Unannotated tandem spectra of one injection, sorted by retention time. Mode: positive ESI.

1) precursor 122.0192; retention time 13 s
m/z: 122.019 | i: 1.000
m/z: 120.023 | i: 0.010
m/z: 116.966 | i: 0.027
m/z: 104.009 | i: 0.046
m/z: 102.970 | i: 0.012
m/z: 100.024 | i: 0.010
m/z: 99.003 | i: 0.050
m/z: 97.008 | i: 0.268
m/z: 95.049 | i: 0.012
m/z: 93.070 | i: 0.010
m/z: 84.960 | i: 0.147
m/z: 80.945 | i: 0.012
m/z: 79.054 | i: 0.007
m/z: 78.997 | i: 0.060
m/z: 77.913 | i: 0.007
m/z: 63.059 | i: 0.006
m/z: 62.929 | i: 0.010
m/z: 60.987 | i: 0.014
m/z: 56.965 | i: 0.008

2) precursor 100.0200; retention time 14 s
m/z: 95.019 | i: 0.115
m/z: 83.014 | i: 0.042
m/z: 82.014 | i: 1.000
m/z: 78.009 | i: 0.028
m/z: 77.009 | i: 0.618
m/z: 71.952 | i: 0.053
m/z: 59.999 | i: 0.049
m/z: 59.941 | i: 0.022
m/z: 58.998 | i: 0.873
m/z: 58.954 | i: 0.083
m/z: 56.965 | i: 0.099

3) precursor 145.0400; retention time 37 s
m/z: 141.970 | i: 0.014
m/z: 127.039 | i: 0.014
m/z: 126.091 | i: 0.011
m/z: 126.037 | i: 0.061
m/z: 122.019 | i: 1.000
m/z: 121.966 | i: 0.158
m/z: 118.065 | i: 0.013
m/z: 117.070 | i: 0.055
m/z: 116.049 | i: 0.033
m/z: 113.029 | i: 0.062
m/z: 104.009 | i: 0.014
m/z: 103.054 | i: 0.049
m/z: 102.970 | i: 0.049
m/z: 100.112 | i: 0.048
m/z: 100.022 | i: 0.019
m/z: 98.097 | i: 0.049
m/z: 98.060 | i: 0.039
m/z: 97.028 | i: 0.013
m/z: 97.008 | i: 0.086
m/z: 87.100 | i: 0.020
m/z: 86.096 | i: 0.011
m/z: 85.028 | i: 0.041
m/z: 84.960 | i: 0.304
m/z: 84.081 | i: 0.018
m/z: 78.997 | i: 0.015
m/z: 72.937 | i: 0.010
m/z: 72.081 | i: 0.011
m/z: 71.049 | i: 0.012
m/z: 69.034 | i: 0.011
m/z: 62.929 | i: 0.033
m/z: 60.045 | i: 0.014
m/z: 56.965 | i: 0.010

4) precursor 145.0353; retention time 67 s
m/z: 122.019 | i: 1.000
m/z: 121.966 | i: 0.106
m/z: 120.981 | i: 0.012
m/z: 120.023 | i: 0.011
m/z: 118.065 | i: 0.060
m/z: 117.070 | i: 0.013
m/z: 104.008 | i: 0.030
m/z: 102.970 | i: 0.052
m/z: 100.113 | i: 0.011
m/z: 98.097 | i: 0.014
m/z: 98.060 | i: 0.019
m/z: 97.008 | i: 0.084
m/z: 89.038 | i: 0.012
m/z: 85.028 | i: 0.013
m/z: 84.960 | i: 0.403
m/z: 71.952 | i: 0.010
m/z: 62.929 | i: 0.019

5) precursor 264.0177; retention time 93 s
m/z: 264.019 | i: 1.000
m/z: 238.038 | i: 0.236
m/z: 70.065 | i: 0.222

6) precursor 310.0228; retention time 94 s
m/z: 282.028 | i: 1.000
m/z: 264.018 | i: 0.353
m/z: 172.116 | i: 0.063
m/z: 84.081 | i: 0.084

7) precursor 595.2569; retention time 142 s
m/z: 595.257 | i: 0.490
m/z: 481.664 | i: 0.028
m/z: 464.945 | i: 0.026
m/z: 315.104 | i: 0.133
m/z: 304.145 | i: 0.035
m/z: 303.141 | i: 1.000
m/z: 235.264 | i: 0.022
m/z: 70.066 | i: 0.026
m/z: 62.093 | i: 0.019
m/z: 55.065 | i: 0.017

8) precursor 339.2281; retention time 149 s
m/z: 339.231 | i: 1.000
m/z: 321.217 | i: 0.258
m/z: 304.078 | i: 0.030
m/z: 293.047 | i: 0.037
m/z: 280.948 | i: 0.032
m/z: 277.199 | i: 0.034
m/z: 276.195 | i: 0.776
m/z: 275.212 | i: 0.134
m/z: 258.186 | i: 0.183
m/z: 239.103 | i: 0.035
m/z: 238.143 | i: 0.149
m/z: 220.134 | i: 0.056
m/z: 210.149 | i: 0.143
m/z: 194.082 | i: 0.032
m/z: 192.138 | i: 0.128
m/z: 162.058 | i: 0.117
m/z: 134.096 | i: 0.053
m/z: 130.086 | i: 0.069
m/z: 124.039 | i: 0.073
m/z: 106.065 | i: 0.039
m/z: 101.060 | i: 0.054
m/z: 86.097 | i: 0.075
m/z: 84.081 | i: 0.549
m/z: 80.049 | i: 0.038
m/z: 72.081 | i: 0.035
m/z: 70.065 | i: 0.057
m/z: 55.055 | i: 0.108

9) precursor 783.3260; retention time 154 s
m/z: 783.325 | i: 0.095
m/z: 634.803 | i: 0.026
m/z: 503.175 | i: 0.119
m/z: 394.356 | i: 0.028
m/z: 357.117 | i: 0.106
m/z: 351.895 | i: 0.025
m/z: 303.174 | i: 0.046
m/z: 303.141 | i: 1.000
m/z: 133.915 | i: 0.024
m/z: 101.036 | i: 0.022

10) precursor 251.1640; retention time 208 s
m/z: 251.162 | i: 1.000
m/z: 233.153 | i: 0.587
m/z: 233.118 | i: 0.059
m/z: 215.143 | i: 0.153
m/z: 205.158 | i: 0.467
m/z: 197.133 | i: 0.064
m/z: 187.148 | i: 0.421
m/z: 173.133 | i: 0.067
m/z: 171.117 | i: 0.055
m/z: 169.102 | i: 0.059
m/z: 159.117 | i: 0.124
m/z: 149.096 | i: 0.146
m/z: 147.117 | i: 0.135
m/z: 145.101 | i: 0.200
m/z: 135.080 | i: 0.123
m/z: 131.085 | i: 0.388
m/z: 125.096 | i: 0.261
m/z: 123.080 | i: 0.069
m/z: 121.101 | i: 0.209
m/z: 121.065 | i: 0.267
m/z: 119.085 | i: 0.208
m/z: 117.070 | i: 0.054
m/z: 109.101 | i: 0.329
m/z: 109.065 | i: 0.150
m/z: 107.086 | i: 0.188
m/z: 105.070 | i: 0.225
m/z: 97.065 | i: 0.069
m/z: 95.085 | i: 0.243
m/z: 95.049 | i: 0.311
m/z: 93.070 | i: 0.283
m/z: 91.054 | i: 0.161
m/z: 81.070 | i: 0.358
m/z: 81.034 | i: 0.407
m/z: 79.054 | i: 0.144
m/z: 69.070 | i: 0.131
m/z: 67.055 | i: 0.181

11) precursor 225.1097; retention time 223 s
m/z: 225.110 | i: 1.000
m/z: 222.758 | i: 0.047
m/z: 207.138 | i: 0.085
m/z: 206.123 | i: 0.047
m/z: 179.070 | i: 0.062
m/z: 171.117 | i: 0.063
m/z: 169.862 | i: 0.047
m/z: 169.100 | i: 0.060
m/z: 147.116 | i: 0.058
m/z: 133.101 | i: 0.068
m/z: 119.086 | i: 0.073
m/z: 109.102 | i: 0.052
m/z: 109.065 | i: 0.058
m/z: 97.065 | i: 0.079
m/z: 95.085 | i: 0.082
m/z: 95.049 | i: 0.102
m/z: 93.070 | i: 0.116
m/z: 91.054 | i: 0.073
m/z: 84.081 | i: 0.064
m/z: 83.049 | i: 0.054
m/z: 81.070 | i: 0.115
m/z: 79.054 | i: 0.099
m/z: 68.932 | i: 0.046
m/z: 62.038 | i: 0.043

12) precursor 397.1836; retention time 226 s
m/z: 379.248 | i: 0.990
m/z: 378.222 | i: 0.537
m/z: 211.094 | i: 1.000
m/z: 189.112 | i: 0.536
m/z: 133.101 | i: 0.596
m/z: 121.101 | i: 0.606
m/z: 107.086 | i: 0.516
m/z: 95.086 | i: 0.550
m/z: 84.081 | i: 0.813
m/z: 70.065 | i: 0.588
m/z: 65.021 | i: 0.459

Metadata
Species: Mus musculus
Acquired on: Q Exactive
Study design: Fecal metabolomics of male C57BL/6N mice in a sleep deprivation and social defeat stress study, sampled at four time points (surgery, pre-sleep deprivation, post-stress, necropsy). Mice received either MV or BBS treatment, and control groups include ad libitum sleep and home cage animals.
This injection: sleep: ad libitum; time: necropsy; method: C18 reverse phase, positive mode, Q Exactive; strain: C57BL/6N; latitude and longitude as deposited: 42.06 N, 87.67 W; treatment: BBS (control); material: stool; extract: methanol-water (1:1)
Study: ONR Primary - Stool
MassIVE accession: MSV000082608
